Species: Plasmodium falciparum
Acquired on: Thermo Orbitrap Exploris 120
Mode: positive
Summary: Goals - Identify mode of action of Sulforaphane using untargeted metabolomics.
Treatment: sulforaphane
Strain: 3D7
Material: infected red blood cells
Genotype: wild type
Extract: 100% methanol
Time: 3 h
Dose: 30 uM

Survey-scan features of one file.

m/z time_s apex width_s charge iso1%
900.401 498 4.4e5 11 - -
119.302 498 3.9e5 24 - -
297.159 498 3.7e5 23 - -
526.373 498 3.1e5 10 - -
780.851 499 1.2e6 5 1 45
1033.103 499 9.2e5 9 - -
76.076 499 8.1e5 6 - -
213.094 499 3.8e5 27 - -
389.812 499 2.6e5 6 - -
87.100 499 2.6e5 15 - -
203.086 500 1.5e6 24 - -
239.149 500 8.5e5 9 - -
239.064 500 8.5e5 14 - -
239.060 500 6.1e5 19 - -
242.099 500 5.0e5 28 - -
342.055 500 2.9e5 11 - -
538.163 500 2.8e5 15 - -
239.162 501 5.4e5 8 - -
239.198 501 3.7e5 11 - -
957.401 501 3.3e5 26 - -
528.412 501 3.0e5 6 - -
239.021 501 2.8e5 14 - -
239.147 502 8.3e5 20 - -
820.847 502 6.6e5 9 - -
239.066 502 5.3e5 10 - -
747.573 502 4.2e5 16 - -
475.190 502 3.7e5 10 - -
698.526 502 3.6e5 13 - -
927.394 502 2.6e5 13 - -
964.422 502 2.3e5 8 - -
239.119 503 2.1e6 5 - -
239.087 503 1.3e6 20 - -
835.853 503 1.2e6 24 - -
243.106 503 6.2e5 13 - -
477.240 503 5.9e5 14 - -
454.848 503 5.4e5 5 - -
477.149 503 3.2e5 17 - -
885.409 503 2.8e5 13 - -
158.096 503 2.5e5 16 - -
978.385 503 2.2e5 8 - -
481.196 504 9.1e5 22 - -
239.143 504 7.5e5 19 - -
239.051 504 5.2e5 17 - -
977.833 504 4.9e5 6 - -
99.092 504 4.2e5 27 - -
152.038 504 4.0e5 23 - -
81.977 504 2.4e5 5 - -
477.234 505 1.2e6 23 - -
239.070 505 8.9e5 23 - -
511.761 505 7.5e5 5 - -
248.149 505 7.4e5 12 - -
124.087 505 2.7e5 7 - -
212.107 505 2.6e5 16 - -
104.107 505 2.6e5 38 - -
101.071 505 2.0e5 9 - -
965.392 506 5.1e5 12 - -
477.166 506 4.0e5 5 - -
854.276 507 3.4e5 12 - -
845.844 507 3.0e5 7 - -
975.385 508 1.8e6 47 - -
940.398 508 5.2e5 12 2 80
131.118 508 5.1e5 84 - -
413.790 508 4.9e5 9 - -
964.393 508 4.8e5 8 - -
818.367 508 3.1e5 12 - -
558.235 508 2.9e5 9 - -
788.544 508 2.9e5 46 - -
737.342 508 2.8e5 8 - -
329.194 508 2.8e5 6 - -
239.136 509 8.2e5 28 - -
186.112 509 7.2e5 13 - -
212.088 509 6.5e5 11 - -
512.262 509 5.1e5 18 - -
227.168 509 3.5e5 6 - -
354.079 509 3.0e5 6 - -
265.067 509 3.0e5 7 - -
192.138 509 2.4e5 6 - -
297.159 509 2.4e5 8 - -
499.244 509 1.5e6 13 1 32
230.248 509 8.3e5 44 - -
977.385 509 6.1e5 14 - -
977.543 509 4.3e5 5 - -
279.621 509 4.2e5 14 - -
906.893 509 4.1e5 7 2 59
760.361 509 3.8e5 17 - -
239.089 509 3.8e5 7 - -
360.180 509 3.2e5 12 - -
791.563 509 3.0e5 37 - -
734.278 509 2.8e5 7 - -
771.223 509 2.5e5 8 - -
130.086 509 2.4e5 12 - -
501.114 509 2.2e5 10 - -
279.134 509 2.0e5 12 - -
622.287 510 1.2e6 10 1 25
760.536 510 1.0e6 6 - -
515.161 510 9.3e5 13 - -
855.476 510 9.3e5 5 - -
926.392 510 6.7e5 16 - -
679.473 510 6.5e5 227 - -
340.245 510 6.0e5 16 - -
